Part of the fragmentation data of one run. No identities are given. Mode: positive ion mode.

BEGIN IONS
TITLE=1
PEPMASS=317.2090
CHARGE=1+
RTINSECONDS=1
206.8874 44
208.8831 56
226.8935 25
252.8487 30
267.8253 27
282.8136 32
294.8664 26
306.8119 100
307.8115 34
312.8226 43
END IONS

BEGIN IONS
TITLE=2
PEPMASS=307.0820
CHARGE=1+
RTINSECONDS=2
57.9355 70
113.9638 22
180.8884 19
182.8882 22
199.8912 32
208.8830 37
226.8936 25
255.8810 100
278.8982 26
283.8760 65
END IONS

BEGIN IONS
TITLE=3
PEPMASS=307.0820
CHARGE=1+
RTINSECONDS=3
57.9355 69
70.0780 17
72.9377 13
182.8882 14
199.8902 38
208.8825 34
237.8704 21
255.8810 100
265.8707 13
283.8754 67
END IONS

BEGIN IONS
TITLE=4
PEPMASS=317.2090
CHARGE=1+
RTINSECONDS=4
72.9377 11
84.9599 12
206.8872 9
208.8831 11
266.8723 40
281.8606 74
283.8761 41
293.8597 100
294.8653 60
299.8690 12
END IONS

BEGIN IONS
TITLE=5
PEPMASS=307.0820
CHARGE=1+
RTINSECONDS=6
57.9356 81
180.8887 22
182.8878 24
199.8914 43
208.8827 24
217.9019 13
226.8936 13
237.8711 27
255.8807 100
283.8747 56
END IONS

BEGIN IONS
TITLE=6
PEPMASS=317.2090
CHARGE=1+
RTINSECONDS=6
72.9377 9
84.9601 32
208.8833 13
244.8865 13
266.8729 29
281.8600 73
283.8760 12
293.8600 100
294.8668 35
299.8710 12
END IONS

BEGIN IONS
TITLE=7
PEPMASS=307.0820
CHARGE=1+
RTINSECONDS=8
57.9355 75
70.0784 30
72.9378 12
182.8894 19
199.8913 35
208.8827 30
237.8708 15
255.8811 100
278.8990 13
283.8764 61
END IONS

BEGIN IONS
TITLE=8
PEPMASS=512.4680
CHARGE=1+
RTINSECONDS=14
52.0347 5
79.9572 6
90.9771 100
113.9994 5
120.0798 6
158.9636 11
234.8885 6
325.8745 5
501.0427 7
END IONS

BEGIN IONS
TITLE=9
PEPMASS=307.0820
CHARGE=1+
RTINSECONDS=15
70.0778 10
90.9771 100
132.0033 29
132.9132 8
164.9203 43
187.9729 12
219.9452 11
238.9078 9
END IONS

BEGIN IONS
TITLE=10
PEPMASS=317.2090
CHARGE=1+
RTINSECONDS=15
122.0715 20
152.0818 38
176.0818 14
180.8942 100
191.0766 29
197.0895 27
198.0873 27
222.0867 14
248.8811 28
252.0974 16
END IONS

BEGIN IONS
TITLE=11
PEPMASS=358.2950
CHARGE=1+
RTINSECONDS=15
96.9222 19
164.9204 100
222.8790 29
232.9087 9
290.8662 10
END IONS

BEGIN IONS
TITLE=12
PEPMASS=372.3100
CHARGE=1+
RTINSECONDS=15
62.9824 7
80.9483 15
90.9771 100
98.9193 7
100.9171 16
120.0033 54
158.9639 14
164.9198 6
235.9571 7
236.9060 19
END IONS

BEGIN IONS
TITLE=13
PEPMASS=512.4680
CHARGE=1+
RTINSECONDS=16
80.9483 100
82.9454 92
96.9221 11
198.8621 9
200.8591 8
208.8908 13
258.8175 18
266.8492 9
268.8464 10
280.0915 11
END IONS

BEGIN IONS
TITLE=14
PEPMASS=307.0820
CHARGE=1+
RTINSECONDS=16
80.9482 7
132.0032 9
132.9872 6
134.0187 9
173.0292 5
180.8941 14
181.0084 7
191.0402 100
191.0759 13
238.8530 5
END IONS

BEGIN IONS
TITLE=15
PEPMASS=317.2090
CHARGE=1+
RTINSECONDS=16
80.9483 100
82.9454 68
140.9033 4
191.0402 11
198.8620 10
200.8589 5
END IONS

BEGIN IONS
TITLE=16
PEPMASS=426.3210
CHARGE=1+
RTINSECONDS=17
80.9484 68
82.9453 13
96.9221 27
114.8930 13
134.0189 70
135.0028 100
140.0681 14
164.9200 27
191.0400 87
192.0432 12
END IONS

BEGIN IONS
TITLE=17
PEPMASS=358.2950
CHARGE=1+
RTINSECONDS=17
80.9483 55
82.9453 9
96.9221 100
164.9204 78
174.0137 13
181.0078 12
184.0940 14
197.1008 11
222.8797 25
239.1107 15
END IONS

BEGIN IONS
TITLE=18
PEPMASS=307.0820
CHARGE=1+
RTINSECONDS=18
74.0970 13
75.1003 7
80.9483 7
132.9873 7
135.0029 91
140.0681 100
141.0717 62
181.0084 20
191.0402 56
191.0767 8
END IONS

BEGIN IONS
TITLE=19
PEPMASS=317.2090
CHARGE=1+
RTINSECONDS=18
62.9825 7
80.9484 100
82.9454 66
135.0029 9
154.9690 15
191.0403 44
198.8622 10
200.8592 5
212.9721 6
280.9615 8
END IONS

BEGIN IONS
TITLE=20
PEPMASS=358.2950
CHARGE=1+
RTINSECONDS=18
80.9484 40
96.9222 90
135.0029 100
140.0685 11
164.9205 38
174.0136 49
184.9797 12
222.8800 10
231.9724 11
247.0161 10
END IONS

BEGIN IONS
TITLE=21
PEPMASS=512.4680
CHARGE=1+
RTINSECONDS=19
80.9484 32
82.9454 17
96.9222 6
135.0029 100
150.9768 6
216.9225 4
250.9198 5
260.9487 16
270.9774 10
308.8784 4
END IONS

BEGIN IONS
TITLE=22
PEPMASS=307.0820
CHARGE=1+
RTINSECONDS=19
74.0970 14
80.9484 10
134.0188 7
135.0029 100
140.0681 99
141.0717 61
162.9979 7
181.0081 20
191.0402 80
191.0763 11
END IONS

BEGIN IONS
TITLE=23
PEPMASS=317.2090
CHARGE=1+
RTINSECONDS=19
62.9824 5
80.9484 100
82.9454 67
134.0189 7
135.0029 9
144.1020 8
154.9694 6
181.0083 7
191.0403 64
198.8618 10
END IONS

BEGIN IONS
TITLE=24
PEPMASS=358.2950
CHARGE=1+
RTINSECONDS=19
80.9483 40
96.9222 100
120.0033 15
135.0029 57
164.0293 14
164.9206 32
174.0137 27
184.9797 16
232.8954 12
245.0738 17
END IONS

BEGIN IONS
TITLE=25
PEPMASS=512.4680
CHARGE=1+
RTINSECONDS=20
80.9483 59
82.9454 38
96.9222 17
135.0028 100
150.9767 11
160.0344 14
162.0501 8
258.8178 9
260.9485 18
270.9776 9
END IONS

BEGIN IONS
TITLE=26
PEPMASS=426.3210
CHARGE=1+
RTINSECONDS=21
80.9483 21
82.9453 6
135.0029 100
191.0403 13
192.9616 4
250.9198 10
252.9171 7
308.8777 5
310.8754 8
END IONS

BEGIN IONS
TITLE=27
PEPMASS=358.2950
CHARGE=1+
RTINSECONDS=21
62.9824 15
80.9484 100
82.9453 18
174.0137 39
181.0084 29
184.9795 58
197.1011 9
221.1008 18
239.1110 24
242.9381 42
END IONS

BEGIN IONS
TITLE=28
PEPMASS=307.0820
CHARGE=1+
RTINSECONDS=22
80.9483 19
132.0034 12
135.0027 14
140.0681 23
141.0720 13
162.9976 6
173.0300 8
181.0079 14
191.0403 100
191.0762 13
END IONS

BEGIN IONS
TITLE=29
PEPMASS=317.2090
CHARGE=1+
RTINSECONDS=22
80.9484 100
82.9454 66
154.9691 4
191.0403 5
198.8620 10
200.8591 5
END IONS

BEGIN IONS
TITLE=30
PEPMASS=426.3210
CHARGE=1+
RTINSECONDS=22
80.9483 20
82.9454 6
135.0029 100
191.0404 9
192.9620 5
250.9202 10
252.9171 6
308.8789 4
310.8759 8
END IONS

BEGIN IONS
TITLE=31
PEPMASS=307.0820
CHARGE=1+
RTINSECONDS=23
62.9825 8
80.9483 27
132.0033 11
135.0029 46
140.0681 19
141.0717 14
180.8943 9
181.0081 18
191.0403 100
191.0768 16
END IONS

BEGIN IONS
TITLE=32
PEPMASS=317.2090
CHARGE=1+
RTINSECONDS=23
62.9824 5
80.9483 100
82.9454 66
154.9690 7
191.0401 6
198.8620 9
200.8594 5
200.9745 4
END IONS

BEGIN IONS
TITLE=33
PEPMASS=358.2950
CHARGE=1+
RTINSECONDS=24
62.9823 15
80.9483 100
135.0028 61
164.9200 42
174.0139 36
181.0082 25
184.9797 46
197.1012 18
239.1109 20
242.9382 36
END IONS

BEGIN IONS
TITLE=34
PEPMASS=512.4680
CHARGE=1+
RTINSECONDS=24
80.9483 69
82.9455 35
96.9221 65
104.1074 29
162.0500 45
164.9198 56
176.0657 100
221.0191 34
280.0917 47
338.1188 28
END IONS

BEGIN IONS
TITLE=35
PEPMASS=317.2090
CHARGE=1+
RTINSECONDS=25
62.9824 8
80.9484 100
82.9454 62
154.9691 17
191.0403 8
198.8618 9
200.9746 7
212.9717 5
258.9331 8
280.9615 9
END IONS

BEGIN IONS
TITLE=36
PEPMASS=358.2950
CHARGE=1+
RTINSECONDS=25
80.9484 87
82.9454 25
135.0030 100
164.9204 80
174.0129 36
184.8894 22
184.9795 31
189.0735 25
222.8792 24
268.9508 27
END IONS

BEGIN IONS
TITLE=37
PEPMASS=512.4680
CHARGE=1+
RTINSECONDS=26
62.9824 40
80.9484 75
82.9455 26
96.9222 37
135.0027 37
162.0139 25
162.0499 42
164.9201 58
176.0658 100
280.0910 31
END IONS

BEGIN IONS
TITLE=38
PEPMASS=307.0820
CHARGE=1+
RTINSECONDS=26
62.9824 12
80.9485 36
82.9453 15
135.0028 100
140.0682 37
141.0717 26
164.9189 35
180.8943 25
181.0079 22
191.0403 63
END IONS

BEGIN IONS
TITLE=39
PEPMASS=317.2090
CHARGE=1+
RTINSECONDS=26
62.9824 17
80.9483 100
82.9454 62
135.0029 12
154.9691 43
191.0406 11
200.9743 14
212.9721 18
258.9327 12
280.9617 19
END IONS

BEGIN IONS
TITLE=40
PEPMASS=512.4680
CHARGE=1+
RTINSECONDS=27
62.9825 22
80.9484 37
135.0035 18
154.9692 20
162.0135 22
162.0498 31
164.9204 51
176.0656 100
338.1196 31
338.9200 21
END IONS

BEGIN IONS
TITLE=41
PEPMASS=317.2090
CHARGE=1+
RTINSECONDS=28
62.9824 22
80.9484 15
143.0314 15
154.9690 100
194.9614 13
197.0985 17
212.9721 41
238.9514 14
258.9796 14
280.9618 49
END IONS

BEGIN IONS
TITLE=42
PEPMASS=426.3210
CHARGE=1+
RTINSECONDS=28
62.9824 33
80.9482 63
135.0029 100
154.9689 45
164.9202 22
170.9428 37
174.0137 29
181.0094 28
210.9350 14
296.9352 28
END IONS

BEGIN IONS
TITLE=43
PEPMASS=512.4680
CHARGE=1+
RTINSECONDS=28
62.9826 10
135.0031 4
164.9203 14
176.0656 100
234.0241 8
248.0860 8
338.1189 26
END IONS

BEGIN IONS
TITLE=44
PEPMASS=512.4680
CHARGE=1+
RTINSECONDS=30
164.9205 12
176.0657 100
177.0700 5
184.9795 7
234.0247 7
248.0854 12
338.1185 32
396.0790 6
END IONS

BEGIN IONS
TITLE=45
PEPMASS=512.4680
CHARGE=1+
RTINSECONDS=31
62.9824 4
164.9205 18
176.0657 100
234.0245 7
248.0866 14
338.1185 35
END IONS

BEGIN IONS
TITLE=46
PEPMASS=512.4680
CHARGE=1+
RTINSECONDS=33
80.9484 5
164.9201 27
176.0658 100
177.0686 4
206.0703 5
218.0769 18
234.0242 5
248.0834 14
338.1185 35
396.0779 5
END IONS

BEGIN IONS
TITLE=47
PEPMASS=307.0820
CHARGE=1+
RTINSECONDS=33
70.0772 11
70.0808 18
73.9684 6
80.9484 20
81.0709 6
164.9200 65
175.0226 100
246.7611 5
261.0635 9
289.1406 5
END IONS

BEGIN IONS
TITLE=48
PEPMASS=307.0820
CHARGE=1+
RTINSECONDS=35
70.0798 7
80.9485 8
164.9203 28
175.0226 100
END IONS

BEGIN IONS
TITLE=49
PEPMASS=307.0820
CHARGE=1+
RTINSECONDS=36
70.0791 11
80.9482 4
164.9201 27
175.0226 100
261.0637 4
END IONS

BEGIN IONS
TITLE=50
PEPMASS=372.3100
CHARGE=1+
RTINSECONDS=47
55.9353 11
85.0288 10
118.0649 8
193.0696 7
194.8572 6
210.0502 100
210.0947 10
282.0722 15
334.9419 7
END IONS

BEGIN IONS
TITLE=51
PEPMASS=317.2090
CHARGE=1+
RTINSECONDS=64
72.9378 80
81.0648 50
81.0698 58
90.9480 54
98.9757 100
122.0718 52
152.0814 57
244.8841 58
281.8610 98
293.8596 80
END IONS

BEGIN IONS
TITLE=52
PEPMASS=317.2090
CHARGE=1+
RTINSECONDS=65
55.9352 35
56.9656 28
72.9377 37
98.9758 32
152.0820 43
175.9766 43
266.8702 35
281.8602 100
283.8746 29
293.8596 55
END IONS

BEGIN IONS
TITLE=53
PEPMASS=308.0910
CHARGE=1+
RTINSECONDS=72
70.0361 100
84.9593 20
135.0676 77
137.0455 25
181.8450 25
194.9422 21
201.8652 20
238.3016 20
261.9715 51
290.9504 31
END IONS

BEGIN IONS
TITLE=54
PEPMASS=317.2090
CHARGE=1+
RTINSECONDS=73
216.8913 27
244.8859 43
281.8611 60
293.8612 100
294.8643 41
END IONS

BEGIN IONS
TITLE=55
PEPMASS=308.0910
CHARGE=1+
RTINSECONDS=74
70.0340 52
70.0376 35
84.9601 26
94.0418 37
135.0681 92
137.0457 27
248.9416 27
261.9727 100
272.1500 26
290.9495 30
END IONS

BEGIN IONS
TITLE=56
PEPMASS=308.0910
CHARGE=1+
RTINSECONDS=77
55.9350 22
70.0342 18
70.0375 46
84.9601 18
135.0677 97
222.2771 15
244.1202 23
248.9393 55
261.9732 100
290.9513 30
END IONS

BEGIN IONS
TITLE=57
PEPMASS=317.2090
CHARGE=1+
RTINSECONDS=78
72.9376 19
84.9604 22
139.1144 15
236.1289 15
244.8836 24
254.1376 16
276.0474 15
281.8598 100
293.8608 95
END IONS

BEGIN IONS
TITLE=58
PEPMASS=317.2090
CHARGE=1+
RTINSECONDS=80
60.0240 23
72.9374 21
130.0652 35
158.1949 21
281.8621 81
283.8751 50
293.8608 100
299.8655 30
311.8713 29
END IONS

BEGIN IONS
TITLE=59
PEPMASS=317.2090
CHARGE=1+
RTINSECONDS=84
70.0654 16
84.9600 26
97.0480 18
98.9756 18
152.0815 22
266.8729 21
281.8600 93
283.8774 28
293.8595 100
END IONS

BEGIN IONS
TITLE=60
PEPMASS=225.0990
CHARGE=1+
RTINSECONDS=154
142.0727 15
143.0810 56
153.0656 7
170.0669 8
171.0759 29
179.0438 6
180.0468 59
196.9038 6
207.0577 10
208.0417 100
END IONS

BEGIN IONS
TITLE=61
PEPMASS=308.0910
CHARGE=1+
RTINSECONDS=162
70.0359 12
95.0608 18
120.0558 13
133.0638 42
134.0714 16
146.0709 24
216.1491 26
244.1443 100
262.1551 46
290.1488 72
END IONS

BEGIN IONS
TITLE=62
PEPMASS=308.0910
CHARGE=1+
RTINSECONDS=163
95.0608 10
120.0558 11
133.0634 43
134.0711 18
146.0711 24
216.1490 20
244.1443 100
246.1597 9
262.1547 43
290.1497 55
END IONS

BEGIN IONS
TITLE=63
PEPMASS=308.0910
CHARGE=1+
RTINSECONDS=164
120.0560 12
133.0634 47
134.0714 15
146.0712 18
216.1494 21
244.1442 100
246.1606 10
262.1547 42
264.1704 8
290.1497 52
END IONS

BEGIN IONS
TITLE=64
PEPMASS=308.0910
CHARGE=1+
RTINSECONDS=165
95.0607 14
110.0716 9
133.0632 46
134.0710 14
146.0707 23
160.0869 9
216.1489 21
244.1442 100
262.1546 48
290.1495 56
END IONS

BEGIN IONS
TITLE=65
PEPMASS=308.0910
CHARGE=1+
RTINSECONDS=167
70.0372 14
95.0609 17
120.0557 13
133.0635 40
134.0713 13
146.0708 26
216.1493 19
244.1441 100
262.1548 38
290.1492 53
END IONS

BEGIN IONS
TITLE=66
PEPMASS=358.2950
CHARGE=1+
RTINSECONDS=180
56.9654 63
70.0659 82
82.0658 72
84.0448 85
84.0813 100
105.8530 65
113.0594 88
137.0966 64
184.0728 74
198.1490 74
END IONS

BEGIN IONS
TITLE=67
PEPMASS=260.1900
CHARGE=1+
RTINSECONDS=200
154.1591 6
168.0808 41
186.0910 27
196.0757 85
200.0701 43
200.1641 7
214.0863 8
224.0705 19
237.9078 13
242.0807 100
END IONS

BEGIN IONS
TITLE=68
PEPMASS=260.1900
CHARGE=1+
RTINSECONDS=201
143.0729 13
144.0807 8
168.0806 30
186.0912 22
196.0756 76
200.0705 35
214.0860 12
224.0706 8
242.0809 100
242.1376 8
END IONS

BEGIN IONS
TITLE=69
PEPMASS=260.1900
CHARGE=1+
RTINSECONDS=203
143.0726 7
144.0804 6
146.0599 17
168.0806 33
172.0753 8
186.0912 22
196.0756 66
200.0703 36
214.0863 11
242.0809 100
END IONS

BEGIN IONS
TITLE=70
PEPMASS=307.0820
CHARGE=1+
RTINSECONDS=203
67.0547 44
70.0656 52
81.0704 51
84.0814 100
91.0550 43
93.0702 55
104.1071 47
130.0651 45
137.0462 54
184.0737 61
END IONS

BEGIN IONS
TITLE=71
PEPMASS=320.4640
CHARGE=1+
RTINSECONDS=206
91.0547 4
120.0809 100
127.0500 5
137.0456 47
303.1473 23
END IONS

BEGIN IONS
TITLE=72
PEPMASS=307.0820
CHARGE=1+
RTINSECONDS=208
69.0703 43
70.0796 37
70.0827 100
81.0704 45
84.0812 64
117.0554 40
137.0456 70
184.0741 40
290.8752 41
307.0829 44
END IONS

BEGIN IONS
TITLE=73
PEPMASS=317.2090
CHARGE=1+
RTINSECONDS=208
55.0550 43
55.9352 44
81.0340 64
81.0703 74
84.0813 100
86.0969 68
91.0545 72
104.1071 42
132.0801 45
137.0456 71
END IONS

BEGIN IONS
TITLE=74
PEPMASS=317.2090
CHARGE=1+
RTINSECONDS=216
67.0549 83
81.0703 85
93.0702 83
105.0703 62
107.0856 68
137.0455 100
149.1326 96
184.0739 74
191.1444 70
299.2022 65
END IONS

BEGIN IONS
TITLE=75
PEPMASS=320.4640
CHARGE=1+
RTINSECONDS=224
72.0450 15
120.0808 5
128.1071 100
END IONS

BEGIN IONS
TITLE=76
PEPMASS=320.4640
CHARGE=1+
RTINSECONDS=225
72.0449 11
120.0807 5
128.1070 100
275.1747 4
288.1585 5
END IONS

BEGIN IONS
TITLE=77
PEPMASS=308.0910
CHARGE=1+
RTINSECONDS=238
56.9656 46
67.0549 43
70.0367 100
70.0402 45
79.0547 43
137.0455 79
259.1658 43
262.1436 57
290.0580 62
303.8355 43
END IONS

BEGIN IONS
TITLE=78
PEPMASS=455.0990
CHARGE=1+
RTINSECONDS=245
70.0657 13
100.0761 47
104.1074 5
128.0707 100
129.0741 7
184.0733 6
283.0857 9
301.0958 8
END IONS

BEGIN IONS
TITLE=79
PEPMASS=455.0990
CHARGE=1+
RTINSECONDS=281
59.0498 36
79.0548 34
81.0702 32
84.0813 32
86.0970 37
104.1072 34
137.0459 100
184.0729 49
259.0852 38
414.2675 38
END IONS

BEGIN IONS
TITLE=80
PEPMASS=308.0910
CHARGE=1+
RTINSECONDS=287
67.0551 95
79.0546 95
81.0702 100
92.9252 74
95.0856 93
302.8552 89
END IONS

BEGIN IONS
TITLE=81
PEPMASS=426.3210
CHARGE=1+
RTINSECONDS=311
79.0545 47
81.0701 54
86.0965 44
91.0545 39
103.0546 60
104.1069 40
184.0731 47
294.1832 100
312.1980 41
408.2499 70
END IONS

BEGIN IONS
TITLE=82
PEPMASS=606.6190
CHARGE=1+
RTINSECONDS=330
98.9759 9
104.1070 9
184.0730 13
395.2250 26
413.2372 92
431.2465 100
436.2519 8
449.2578 66
472.2738 15
589.2697 17
END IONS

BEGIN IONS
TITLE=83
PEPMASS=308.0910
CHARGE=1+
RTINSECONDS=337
55.0550 61
57.0706 51
67.0549 74
70.0393 100
81.0703 82
83.0862 66
89.0793 50
95.0496 51
111.9689 55
304.2976 56
END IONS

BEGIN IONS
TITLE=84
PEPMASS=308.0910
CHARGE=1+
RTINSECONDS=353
67.0547 50
70.0367 100
70.0400 77
79.0547 82
93.0696 51
142.1384 45
152.9724 49
166.7946 43
185.2020 52
END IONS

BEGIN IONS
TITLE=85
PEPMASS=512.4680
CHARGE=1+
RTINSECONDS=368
86.0969 41
87.1002 7
125.0003 30
140.0681 18
184.0733 100
185.0768 30
186.0774 38
241.2357 5
343.3675 5
481.2236 5
END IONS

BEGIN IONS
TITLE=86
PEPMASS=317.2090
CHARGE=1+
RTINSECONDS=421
57.0706 4
69.0707 4
81.0704 4
86.0969 7
91.0547 4
93.0702 3
95.0856 4
104.1072 7
240.1005 3
317.2090 100
END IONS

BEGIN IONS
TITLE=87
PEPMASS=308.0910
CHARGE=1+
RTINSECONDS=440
57.0706 27
67.0549 48
69.0705 32
81.0703 44
83.0859 25
95.0861 100
104.1072 86
184.0732 33
220.9056 26
END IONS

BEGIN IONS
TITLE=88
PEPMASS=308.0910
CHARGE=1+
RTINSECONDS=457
55.0550 29
57.0705 31
67.0550 36
70.0380 100
81.0702 40
104.8486 25
141.1121 26
184.0732 48
267.0669 40
END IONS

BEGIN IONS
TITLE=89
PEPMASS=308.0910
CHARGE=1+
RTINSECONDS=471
61.9507 26
64.9166 31
69.0703 34
70.0375 100
70.0407 29
81.0704 27
121.1016 29
END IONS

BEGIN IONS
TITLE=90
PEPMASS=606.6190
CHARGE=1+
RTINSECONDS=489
60.0815 4
86.0968 40
104.1076 4
125.0000 23
184.0733 100
185.0768 5
END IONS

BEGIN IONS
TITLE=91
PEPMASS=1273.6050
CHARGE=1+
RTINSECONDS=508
104.1070 18
124.9997 29
146.9815 22
184.0733 100
597.4843 7
780.5456 25
781.5530 8
1056.9714 8
1131.2606 20
1131.4979 10
END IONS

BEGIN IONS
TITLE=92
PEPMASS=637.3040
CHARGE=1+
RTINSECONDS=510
57.0706 58
83.0496 71
91.0546 15
147.1167 51
184.0732 30
337.0232 88
393.0859 28
525.1797 28
581.2423 100
637.3049 44
END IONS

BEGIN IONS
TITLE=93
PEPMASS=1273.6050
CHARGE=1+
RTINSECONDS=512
141.0699 5
147.1168 16
184.0736 10
239.0465 7
337.0234 44
393.0863 17
469.1175 11
525.1802 21
581.2421 57
637.3051 100
END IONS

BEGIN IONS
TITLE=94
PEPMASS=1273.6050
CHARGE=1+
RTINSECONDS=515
104.1075 19
125.0001 11
146.9813 10
184.0731 100
780.5494 20
781.5535 21
806.5659 6
808.5828 9
1129.9131 6
1130.2006 12
END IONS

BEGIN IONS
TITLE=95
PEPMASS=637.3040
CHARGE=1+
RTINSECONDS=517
57.0706 55
59.0499 30
83.0496 62
86.0970 27
89.0601 46
147.1167 47
184.0733 82
337.0234 74
581.2429 100
637.3040 43
END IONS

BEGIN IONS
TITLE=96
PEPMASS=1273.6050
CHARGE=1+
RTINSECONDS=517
87.9842 7
104.1075 7
124.9996 24
146.9818 25
184.0731 100
721.4689 10
780.5485 29
781.5378 6
1130.1309 9
1130.4818 25
END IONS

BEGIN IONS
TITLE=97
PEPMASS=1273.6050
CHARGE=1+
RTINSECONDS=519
104.1071 10
124.9999 30
146.9819 21
184.0731 100
774.5094 7
780.5501 8
781.5525 8
830.5577 13
1130.7313 21
1130.9557 8
END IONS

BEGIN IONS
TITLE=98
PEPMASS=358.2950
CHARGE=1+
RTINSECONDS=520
69.0707 14
124.9999 14
137.9375 10
177.9134 13
184.0737 64
314.1275 12
342.1962 100
END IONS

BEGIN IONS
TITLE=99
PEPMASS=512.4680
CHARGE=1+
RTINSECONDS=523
60.9051 5
86.0967 43
103.0423 4
124.9998 20
133.0858 10
184.0735 100
196.1482 5
299.2921 5
325.9905 5
END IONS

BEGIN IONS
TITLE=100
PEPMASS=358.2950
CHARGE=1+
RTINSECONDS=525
65.9697 11
81.0706 19
111.9475 13
184.0729 53
342.1952 100
343.2041 14
END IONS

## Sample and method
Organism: Papio
Instrument: Q Exactive
Preparation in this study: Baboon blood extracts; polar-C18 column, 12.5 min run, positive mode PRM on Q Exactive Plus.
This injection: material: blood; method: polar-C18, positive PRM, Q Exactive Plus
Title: Massive UTEP BB Pos PRM 04192019
Repository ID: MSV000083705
